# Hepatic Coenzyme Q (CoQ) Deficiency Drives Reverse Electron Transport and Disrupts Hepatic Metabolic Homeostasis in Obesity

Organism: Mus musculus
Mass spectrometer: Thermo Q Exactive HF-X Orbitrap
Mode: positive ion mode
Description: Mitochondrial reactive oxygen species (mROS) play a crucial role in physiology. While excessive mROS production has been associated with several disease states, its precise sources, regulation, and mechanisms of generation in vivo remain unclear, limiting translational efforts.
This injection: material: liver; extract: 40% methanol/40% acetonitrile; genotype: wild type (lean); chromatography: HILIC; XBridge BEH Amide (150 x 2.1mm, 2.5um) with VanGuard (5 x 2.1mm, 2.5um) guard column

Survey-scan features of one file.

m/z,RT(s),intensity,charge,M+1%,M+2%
203.962,310,1.1e5,-,-,-
203.053,310,1.1e5,-,-,-
476.307,310,7.7e4,-,-,-
371.228,310,6.4e4,-,-,-
341.228,310,6.2e4,-,-,-
403.961,310,3.9e4,-,-,-
392.969,310,3.8e4,-,-,-
432.280,312,1.8e5,1,23,-
285.964,312,7.7e4,-,-,-
437.236,312,7.4e4,1,17,-
269.933,312,5.3e4,-,-,-
98.097,312,5.1e4,-,-,-
257.976,312,3.2e4,-,-,-
409.978,312,2.7e4,-,-,-
385.254,312,2.5e4,-,-,-
244.111,312,2.4e4,-,-,-
361.950,312,2.4e4,-,-,-
147.992,312,2.3e4,-,-,-
481.262,312,2.0e4,-,-,-
104.088,313,2.0e5,1,7,-
176.011,313,8.9e4,-,-,-
104.166,313,8.0e4,-,-,-
229.155,313,5.6e4,-,-,-
104.050,313,5.5e4,-,-,-
136.075,313,5.3e4,-,-,-
116.047,313,5.2e4,-,-,-
409.184,313,3.1e4,-,-,-
199.949,313,2.6e4,-,-,-
322.135,313,2.5e4,-,-,-
198.951,313,2.4e4,-,-,-
104.371,313,2.1e4,-,-,-
241.999,313,2.0e4,-,-,-
103.845,313,1.9e4,-,-,-
165.055,314,1.1e5,-,-,-
365.157,314,9.1e4,-,-,-
204.175,314,8.0e4,-,-,-
140.032,314,3.2e4,-,-,-
166.054,314,2.3e4,-,-,-
129.053,314,2.0e4,-,-,-
124.025,316,1.7e5,1,15,-
104.127,316,1.4e5,-,-,-
196.108,316,8.0e4,-,-,-
384.094,316,7.3e4,-,-,-
226.988,316,6.3e4,-,-,-
456.942,316,4.0e4,-,-,-
281.952,316,3.1e4,-,-,-
301.984,316,2.3e4,-,-,-
351.002,316,1.9e4,-,-,-
221.138,316,1.7e4,-,-,-
143.995,317,2.2e5,-,-,-
256.965,317,2.1e5,1,9,-
308.108,317,1.7e5,-,-,-
302.091,317,1.2e5,-,-,-
144.102,317,1.1e5,-,-,-
159.970,317,7.9e4,-,-,-
162.929,317,6.6e4,-,-,-
179.995,317,6.5e4,-,-,-
241.153,317,5.8e4,-,-,-
320.918,317,5.3e4,-,-,-
284.207,317,4.9e4,-,-,-
181.974,317,4.4e4,-,-,-
242.079,317,4.4e4,-,-,-
213.970,317,4.3e4,-,-,-
139.018,317,4.1e4,-,-,-
247.004,317,3.6e4,-,-,-
402.921,317,3.2e4,-,-,-
220.181,317,3.0e4,-,-,-
299.970,317,3.0e4,-,-,-
460.964,317,2.7e4,-,-,-
263.977,317,2.7e4,-,-,-
316.002,317,2.5e4,-,-,-
374.939,317,2.5e4,-,-,-
384.977,317,2.4e4,-,-,-
302.206,317,2.3e4,-,-,-
257.960,317,2.2e4,-,-,-
322.914,317,2.1e4,-,-,-
321.953,317,2.0e4,-,-,-
282.975,317,1.9e4,-,-,-
392.907,317,1.7e4,-,-,-
138.968,318,2.0e5,-,-,-
302.974,318,1.7e5,1,12,34
296.957,318,1.2e5,-,-,-
112.979,318,1.2e5,-,-,-
420.971,318,1.1e5,1,13,-
286.943,318,1.0e5,-,-,-
380.956,318,9.6e4,-,-,-
255.981,318,8.8e4,-,-,-
298.953,318,7.2e4,-,-,-
184.971,318,5.8e4,-,-,-
378.960,318,5.7e4,-,-,-
280.926,318,5.5e4,-,-,-
268.893,318,4.9e4,-,-,-
326.935,318,4.1e4,-,-,-
344.880,318,3.5e4,-,-,-
280.954,318,3.4e4,-,-,-
278.908,318,3.2e4,-,-,-
175.001,318,2.4e4,-,-,-
206.089,318,2.2e4,-,-,-
414.931,318,2.2e4,-,-,-
222.967,318,2.2e4,-,-,-
339.963,318,2.0e4,-,-,-
496.935,318,2.0e4,-,-,-
420.948,318,1.8e4,-,-,-
157.975,319,1.9e5,-,-,-
158.973,319,1.6e5,-,-,-
268.999,319,1.5e5,-,-,-
204.940,319,1.3e5,-,-,-
244.932,319,1.3e5,-,-,-
202.922,319,1.0e5,-,-,-
362.929,319,6.2e4,-,-,-
214.954,319,6.1e4,-,-,-
462.959,319,6.1e4,-,-,-
310.904,319,6.0e4,-,-,-
426.988,319,5.8e4,-,-,-
96.958,319,5.0e4,-,-,-
184.046,319,4.9e4,-,-,-
140.997,319,4.8e4,-,-,-
274.941,319,3.8e4,-,-,-
338.945,319,3.7e4,-,-,-
266.975,319,3.6e4,-,-,-
172.944,319,3.6e4,-,-,-
185.959,319,3.5e4,-,-,-
350.897,319,2.8e4,-,-,-
182.026,319,2.7e4,-,-,-
192.888,319,2.6e4,-,-,-
156.979,319,2.6e4,-,-,-
102.128,319,2.5e4,-,-,-
187.957,319,2.3e4,-,-,-
202.994,319,2.3e4,-,-,-
334.865,319,2.2e4,-,-,-
89.080,319,2.1e4,-,-,-
279.942,319,1.9e4,-,-,-
356.977,319,1.8e4,-,-,-
140.964,319,1.7e4,-,-,-
450.949,319,1.7e4,-,-,-
222.893,319,1.6e4,-,-,-
199.999,320,1.3e5,-,-,-
148.035,320,1.0e5,-,-,-
368.946,320,4.3e4,-,-,-
444.932,320,3.6e4,-,-,-
286.918,320,3.3e4,-,-,-
502.974,320,3.3e4,-,-,-
324.846,320,3.3e4,-,-,-
164.967,320,2.5e4,-,-,-
538.945,320,2.4e4,-,-,-
322.848,320,2.4e4,-,-,-
292.960,320,1.7e4,-,-,-
195.088,320,1.7e4,-,-,-
145.014,320,1.7e4,-,-,-
253.176,322,7.2e4,-,-,-
240.181,322,6.2e4,-,-,-
84.081,322,5.6e4,-,-,-
287.039,322,5.2e4,-,-,-
188.128,322,5.2e4,-,-,-
188.176,322,4.6e4,-,-,-
176.140,322,3.0e4,-,-,-
141.984,322,2.2e4,-,-,-
169.067,322,2.1e4,-,-,-
80.989,322,2.1e4,-,-,-
182.983,322,1.7e4,-,-,-
159.113,322,1.6e4,-,-,-
141.066,324,2.0e5,-,-,-
162.050,324,1.7e5,-,-,-
246.012,324,1.3e5,-,-,-
363.091,324,8.7e4,-,-,-
216.055,324,8.6e4,-,-,-
244.014,324,8.5e4,-,-,-
140.068,324,7.9e4,-,-,-
98.097,324,7.8e4,-,-,-
269.966,324,6.6e4,-,-,-
238.036,324,5.9e4,-,-,-
320.039,324,5.3e4,-,-,-
239.021,324,5.3e4,-,-,-
202.180,324,5.0e4,-,-,-
261.041,324,4.3e4,-,-,-
233.063,324,4.2e4,-,-,-
393.298,324,3.5e4,-,-,-
180.150,324,2.3e4,-,-,-
122.082,325,1.8e5,-,-,-
267.968,325,7.8e4,-,-,-
163.048,325,4.6e4,-,-,-
257.100,325,3.9e4,-,-,-
139.972,325,3.2e4,-,-,-
95.061,325,3.0e4,-,-,-
144.951,325,2.3e4,-,-,-
336.153,325,2.0e4,-,-,-
217.047,325,1.9e4,-,-,-
202.069,325,1.8e4,-,-,-
219.027,326,2.0e5,-,-,-
174.124,326,5.6e4,-,-,-
244.079,326,4.7e4,-,-,-
459.010,326,3.8e4,-,-,-
437.028,326,3.6e4,-,-,-
398.989,326,3.5e4,-,-,-
259.010,326,3.2e4,-,-,-
187.058,326,3.0e4,-,-,-
194.079,326,2.6e4,-,-,-
457.161,326,2.2e4,-,-,-
480.992,326,2.1e4,-,-,-
344.114,326,2.1e4,-,-,-
499.029,326,2.1e4,-,-,-
242.003,326,1.7e4,-,-,-
292.127,326,1.7e4,-,-,-
178.116,326,1.7e4,-,-,-
171.993,326,1.7e4,-,-,-
516.160,326,1.6e4,-,-,-
189.087,328,2.2e5,-,-,-
178.123,328,1.5e5,-,-,-
130.050,328,1.4e5,-,-,-
177.139,328,9.7e4,-,-,-
260.009,328,7.8e4,-,-,-
172.061,328,7.7e4,-,-,-
250.941,328,7.5e4,-,-,-
233.051,328,7.4e4,-,-,-
383.024,328,7.0e4,-,-,-
220.069,328,6.6e4,-,-,-
252.940,328,6.5e4,-,-,-
323.003,328,6.4e4,-,-,-
113.108,328,6.2e4,-,-,-
240.056,328,5.1e4,-,-,-
156.113,328,4.9e4,-,-,-
400.085,328,4.5e4,-,-,-
301.036,328,4.5e4,-,-,-
301.141,328,4.4e4,-,-,-
203.000,328,4.4e4,-,-,-
413.266,328,4.0e4,-,-,-
335.126,328,3.6e4,-,-,-
262.007,328,3.4e4,-,-,-
481.084,328,3.1e4,-,-,-
316.986,328,3.0e4,-,-,-
315.087,328,2.9e4,-,-,-
84.045,328,2.6e4,-,-,-
111.056,328,2.3e4,-,-,-
196.181,328,2.2e4,-,-,-
253.239,328,2.2e4,-,-,-
254.938,328,2.0e4,-,-,-
340.063,328,1.9e4,-,-,-
318.062,328,1.8e4,-,-,-
501.199,328,1.6e4,-,-,-
157.061,329,1.9e5,-,-,-
359.125,329,1.6e5,1,17,-
148.097,329,1.0e5,-,-,-
225.208,329,8.8e4,-,-,-
265.116,329,6.2e4,-,-,-
120.081,329,5.9e4,-,-,-
145.979,329,5.7e4,-,-,-
170.129,329,3.7e4,-,-,-
197.165,329,2.6e4,-,-,-
330.098,329,2.6e4,-,-,-
297.050,329,2.6e4,-,-,-
207.057,329,2.4e4,-,-,-
320.065,329,2.0e4,-,-,-
131.962,330,1.4e5,-,-,-
288.088,330,5.9e4,-,-,-
386.124,330,5.7e4,-,-,-
198.098,330,4.8e4,-,-,-
309.049,330,4.2e4,-,-,-
222.113,330,4.1e4,-,-,-
203.107,330,3.8e4,-,-,-
180.102,330,2.3e4,-,-,-
154.947,330,2.3e4,-,-,-
334.137,330,2.1e4,-,-,-
158.165,330,1.9e4,-,-,-
220.030,330,1.8e4,-,-,-
519.031,330,1.8e4,-,-,-
140.991,330,1.6e4,-,-,-
270.131,331,1.0e5,-,-,-
152.071,331,7.1e4,-,-,-
243.095,331,5.6e4,-,-,-
377.007,331,4.9e4,-,-,-
146.165,331,4.2e4,-,-,-
120.982,331,4.2e4,-,-,-
263.074,331,3.9e4,-,-,-
358.368,331,3.3e4,-,-,-
231.084,331,3.1e4,-,-,-
135.003,331,2.8e4,-,-,-
278.947,331,2.7e4,-,-,-
263.056,331,2.1e4,-,-,-
285.056,331,2.1e4,-,-,-
221.063,331,1.8e4,-,-,-
215.126,331,1.7e4,-,-,-
241.000,333,1.9e5,-,-,-
339.060,333,1.9e5,-,-,-
219.018,333,1.9e5,-,-,-
254.071,333,1.6e5,1,13,44
225.035,333,1.4e5,-,-,-
421.063,333,1.2e5,1,14,-
361.042,333,1.0e5,-,-,-
200.044,333,9.7e4,-,-,-
384.119,333,7.3e4,-,-,-
133.960,333,6.6e4,-,-,-
430.162,333,6.3e4,-,-,-
497.049,333,5.2e4,-,-,-
152.949,333,4.7e4,-,-,-
289.072,333,3.6e4,-,-,-
283.032,333,3.2e4,-,-,-
180.087,333,3.0e4,-,-,-
284.964,333,3.0e4,-,-,-
140.032,333,2.8e4,-,-,-
483.064,333,2.7e4,-,-,-
242.054,333,2.4e4,-,-,-
273.167,333,2.3e4,-,-,-
179.118,333,2.2e4,-,-,-
179.126,333,2.1e4,-,-,-
117.103,333,2.1e4,-,-,-
617.092,333,2.0e4,-,-,-
143.019,333,1.9e4,-,-,-
182.037,333,1.7e4,-,-,-
164.007,334,1.4e5,-,-,-
143.082,334,9.8e4,-,-,-
202.961,334,9.6e4,-,-,-
147.048,334,5.3e4,-,-,-
165.064,334,5.0e4,-,-,-
165.139,334,4.8e4,-,-,-
443.045,334,4.4e4,-,-,-
263.061,334,4.3e4,-,-,-
138.993,334,3.4e4,-,-,-
161.165,334,2.9e4,-,-,-
165.014,334,2.6e4,-,-,-
196.918,334,1.7e4,-,-,-
165.001,334,1.7e4,-,-,-
188.007,335,1.4e5,-,-,-
90.092,335,6.9e4,-,-,-
174.113,335,4.3e4,-,-,-
210.899,335,3.9e4,-,-,-
212.897,335,3.6e4,-,-,-
191.155,335,3.5e4,-,-,-
115.051,335,3.2e4,-,-,-
89.072,335,2.7e4,-,-,-
147.978,335,2.6e4,-,-,-
242.953,335,2.4e4,-,-,-
122.981,335,1.9e4,-,-,-
160.000,335,1.9e4,-,-,-
205.170,335,1.9e4,-,-,-
162.993,335,1.9e4,-,-,-
346.964,335,1.9e4,-,-,-
287.092,335,1.6e4,-,-,-
106.087,337,8.6e4,-,-,-
288.916,337,3.9e4,-,-,-
308.925,337,1.6e4,-,-,-
70.066,338,1.4e5,-,-,-
214.039,338,1.4e5,-,-,-
129.103,338,9.9e4,-,-,-
236.021,338,6.9e4,-,-,-
162.969,338,5.3e4,-,-,-
318.024,338,5.3e4,-,-,-
115.087,338,1.9e4,-,-,-
177.981,340,2.4e4,-,-,-
139.972,340,2.4e4,-,-,-
330.137,340,2.2e4,-,-,-
199.101,340,1.8e4,-,-,-
195.088,340,1.7e4,-,-,-
177.007,341,2.0e5,1,7,-
116.986,341,8.0e4,-,-,-
521.107,341,7.8e4,-,-,-
274.975,341,7.1e4,-,-,-
176.983,341,4.0e4,-,-,-
523.105,341,3.9e4,-,-,-
338.946,341,2.8e4,-,-,-
154.134,341,2.8e4,-,-,-
234.197,341,2.1e4,-,-,-
218.034,343,2.2e5,1,9,-
274.060,343,1.5e5,-,-,-
288.149,343,1.4e5,-,-,-
268.999,343,1.2e5,-,-,-
142.035,343,9.1e4,-,-,-
127.033,343,5.8e4,-,-,-
268.043,343,5.3e4,-,-,-
241.050,343,5.1e4,-,-,-
350.046,343,4.8e4,-,-,-
296.042,343,4.7e4,-,-,-
231.093,343,4.2e4,-,-,-
308.036,343,4.2e4,-,-,-
374.007,343,2.5e4,-,-,-
309.070,343,2.4e4,-,-,-
432.050,343,2.3e4,-,-,-
339.963,343,2.0e4,-,-,-
213.160,343,1.9e4,-,-,-
414.932,343,1.6e4,-,-,-
138.968,344,1.9e5,-,-,-
199.039,344,1.3e5,-,-,-
296.957,344,9.6e4,-,-,-
127.051,344,8.1e4,-,-,-
154.005,344,5.7e4,-,-,-
175.986,344,5.3e4,-,-,-
292.018,344,4.8e4,-,-,-
134.118,344,2.8e4,-,-,-
988.307,344,2.4e4,-,-,-
294.016,344,2.3e4,-,-,-
321.953,344,2.3e4,-,-,-
298.937,344,2.3e4,-,-,-
81.046,344,1.8e4,-,-,-
125.016,344,1.7e4,-,-,-
426.988,345,5.2e4,-,-,-
162.006,345,3.9e4,-,-,-
213.970,345,3.5e4,-,-,-
195.018,345,3.4e4,-,-,-
462.959,345,3.1e4,-,-,-
402.922,345,3.0e4,-,-,-
156.979,345,2.9e4,-,-,-
